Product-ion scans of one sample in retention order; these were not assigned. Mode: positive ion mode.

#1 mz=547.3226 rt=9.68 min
mass/charge,rel_int
417.1516,14
459.4209,7
471.2816,6
487.2500,14
489.2840,12
501.4586,7
503.1048,6
511.3354,5
512.2872,5
528.4218,8
529.3849,58
530.3130,32
538.5399,6
547.3303,100

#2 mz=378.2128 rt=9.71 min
mass/charge,rel_int
97.1199,27
98.9416,31
101.0877,13
111.1023,13
113.1109,17
115.0588,15
123.1002,12
141.0716,10
157.0179,23
231.0475,8
248.1183,33
360.2275,43
361.1754,40
378.2154,100

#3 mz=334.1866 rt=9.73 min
mass/charge,rel_int
97.0194,47
100.9837,42
109.1281,24
113.1431,32
123.0762,23
149.1217,33
157.0687,39
167.1580,27
169.0502,32
171.1376,33
204.1492,21
299.2245,30
316.1286,80
317.1576,100

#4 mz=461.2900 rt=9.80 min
mass/charge,rel_int
141.0510,17
155.1677,13
255.2085,8
289.1216,19
303.1486,16
329.2788,8
373.1925,10
401.1496,28
403.2242,16
405.1820,12
417.3593,12
426.3226,9
443.2476,100
444.2611,42

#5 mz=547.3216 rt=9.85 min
mass/charge,rel_int
309.3028,12
417.3177,23
459.2735,14
470.4680,9
471.3314,8
487.3150,20
489.2717,15
501.4609,8
503.1476,14
511.3885,16
512.3462,11
528.7094,24
529.4308,100
530.3185,65

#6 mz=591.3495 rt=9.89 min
mass/charge,rel_int
309.2804,11
347.0044,10
461.3565,34
503.4003,19
515.3770,11
529.5007,11
531.4739,40
533.3165,36
555.3935,19
556.4487,21
572.7375,17
573.5110,100
574.5164,52
582.6498,12

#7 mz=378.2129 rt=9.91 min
mass/charge,rel_int
97.0539,28
99.1157,58
101.0709,33
111.0826,28
113.1088,40
115.0593,57
141.1030,26
142.1609,16
157.1248,36
231.1389,18
248.2177,36
318.0884,38
360.2656,66
361.1921,100

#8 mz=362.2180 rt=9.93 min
mass/charge,rel_int
97.0983,13
111.1477,7
113.0550,14
115.0474,6
123.1294,5
141.0533,5
157.1046,11
181.1884,7
215.1504,6
326.0974,6
327.2355,8
344.2269,27
345.1718,100
362.2226,65

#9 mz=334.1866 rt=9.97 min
mass/charge,rel_int
99.1218,30
101.0855,39
109.0862,16
111.1338,13
115.1569,25
149.1256,15
157.1368,21
167.1751,20
169.1339,31
171.0513,36
204.2277,13
274.3347,15
316.1834,55
317.1801,100

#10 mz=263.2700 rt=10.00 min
mass/charge,rel_int
132.1101,100
146.1317,3
245.1786,25

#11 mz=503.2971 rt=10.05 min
mass/charge,rel_int
109.1016,35
123.0423,45
123.0806,75
123.1171,34
133.0866,76
177.1111,48
181.0836,46
257.0182,32
264.2690,94
338.9569,31
371.2050,37
415.3925,39
485.3990,100
496.6932,32

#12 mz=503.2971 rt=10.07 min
mass/charge,rel_int
309.2456,8
341.2257,7
371.2622,9
373.3178,13
377.2107,6
415.3910,18
429.2101,7
443.1035,18
445.2880,20
457.3750,11
458.5385,7
467.2197,9
485.3328,100
486.3505,60

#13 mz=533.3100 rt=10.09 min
mass/charge,rel_int
403.3170,16
419.2096,6
445.3173,11
457.3510,6
473.2738,27
475.3766,22
487.4457,11
489.1949,12
497.5435,11
498.3798,8
515.3277,100
516.3090,36
522.1145,7
524.9577,42

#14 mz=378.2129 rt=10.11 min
mass/charge,rel_int
95.0405,23
97.0855,28
99.0226,88
101.1064,44
113.0472,47
115.0612,55
123.1346,41
141.1685,28
142.0527,23
157.0384,51
248.1053,33
343.1688,28
360.2194,82
361.1349,100

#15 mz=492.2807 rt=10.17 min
mass/charge,rel_int
111.1264,12
113.0479,21
115.0274,11
141.1657,13
157.1380,20
362.3125,49
415.2967,11
432.3262,43
446.3756,15
456.3753,12
457.3136,17
474.1989,100
475.1914,89
483.2173,21

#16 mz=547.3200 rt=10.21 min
mass/charge,rel_int
303.1147,10
417.2102,29
447.2198,9
459.3080,16
487.2484,41
489.3268,21
501.4458,14
503.3670,12
511.4457,17
512.3705,15
528.4917,20
529.4058,100
530.3243,86
536.3947,11

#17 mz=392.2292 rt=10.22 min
mass/charge,rel_int
97.0789,10
99.0887,13
113.0318,22
148.9869,16
150.0096,8
157.0959,17
279.1742,11
280.1606,14
332.1420,9
356.4157,7
357.1167,15
374.2232,50
375.1606,61
392.2318,100

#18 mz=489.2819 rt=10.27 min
mass/charge,rel_int
359.2588,11
361.2925,8
401.2324,14
415.2435,8
429.3267,14
431.2350,11
443.4561,11
444.7315,8
453.3322,10
454.2462,11
471.2899,100
472.2432,37
480.8419,44
481.4521,8

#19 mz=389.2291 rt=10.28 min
mass/charge,rel_int
123.1582,7
132.1391,11
149.0814,10
165.1175,6
167.0788,7
279.2009,16
301.2667,7
329.1915,15
331.2022,8
343.2866,10
347.1772,8
353.2578,18
371.2828,100
372.2209,81

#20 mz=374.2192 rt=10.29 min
mass/charge,rel_int
137.1350,9
177.1371,6
255.2802,9
270.1648,8
287.2559,8
315.1842,20
317.1593,14
329.2044,10
333.2652,8
339.3922,10
340.2221,9
347.3523,11
357.2385,100
358.1796,43

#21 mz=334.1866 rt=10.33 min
mass/charge,rel_int
97.0669,32
101.1116,40
109.1387,16
113.1150,18
115.1194,14
141.0428,19
149.1199,26
157.1638,27
169.1113,32
171.1041,23
215.1078,15
274.1272,25
316.2509,78
317.1718,100

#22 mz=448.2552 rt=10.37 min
mass/charge,rel_int
99.0174,21
113.0955,14
115.0520,14
123.0370,21
157.0599,16
169.0526,33
204.0634,14
289.2649,15
290.1401,22
318.2153,47
388.2744,14
413.2874,36
430.3332,51
431.2114,100

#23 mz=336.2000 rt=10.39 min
mass/charge,rel_int
95.0850,56
101.0597,74
105.0372,47
123.0808,100
164.1077,67
259.8628,46
318.1693,59
318.2145,87

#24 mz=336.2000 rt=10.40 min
mass/charge,rel_int
115.1056,7
123.0838,10
157.1641,6
166.1542,5
222.1494,7
234.2147,5
276.1826,14
278.1910,11
285.1756,7
290.2822,6
300.1785,7
301.1813,12
318.2484,100
319.2159,31

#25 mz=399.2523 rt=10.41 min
mass/charge,rel_int
98.9840,9
101.0960,13
123.0415,5
124.9999,6
143.0106,20
181.0841,4
183.0629,4
195.0994,3
199.0732,100
243.0999,4
267.1206,6
299.1623,19
353.3204,9
381.3155,6

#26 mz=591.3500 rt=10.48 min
mass/charge,rel_int
401.2404,13
461.3315,39
503.3664,17
517.3740,17
531.3946,43
533.3128,34
545.4871,16
547.3074,13
555.5214,16
556.4040,24
572.6643,17
573.4681,100
574.3710,70
582.5842,17

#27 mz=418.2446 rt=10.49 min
mass/charge,rel_int
97.0644,5
99.0439,4
123.0807,5
123.1149,3
188.0570,3
306.7861,3
307.1072,4
331.2004,3
359.1952,4
359.2481,4
359.8279,3
360.8396,100
401.3060,4

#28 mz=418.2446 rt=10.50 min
mass/charge,rel_int
127.1432,5
263.1099,5
275.2486,10
289.3012,5
331.2590,10
359.3075,21
361.1923,20
363.2244,11
373.2846,10
375.2522,5
383.4395,12
384.2733,7
401.2628,100
402.3289,35

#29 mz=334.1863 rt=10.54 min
mass/charge,rel_int
97.0599,46
101.1397,49
109.1142,24
111.0857,19
113.1274,36
115.1068,43
130.9558,22
149.1088,18
157.0662,21
167.0763,18
169.1483,26
171.1561,30
316.1351,71
317.1419,100

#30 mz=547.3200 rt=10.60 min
mass/charge,rel_int
305.1625,10
309.1954,8
417.2514,32
433.2781,10
459.2046,27
487.2859,35
489.2580,31
503.3100,16
511.5807,13
512.3653,15
528.6513,33
529.4455,100
530.4715,83
538.7024,9

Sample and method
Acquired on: LTQ Velos ETD
Run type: blank
Method: LC-MS/MS lipidomics positive mode
Title: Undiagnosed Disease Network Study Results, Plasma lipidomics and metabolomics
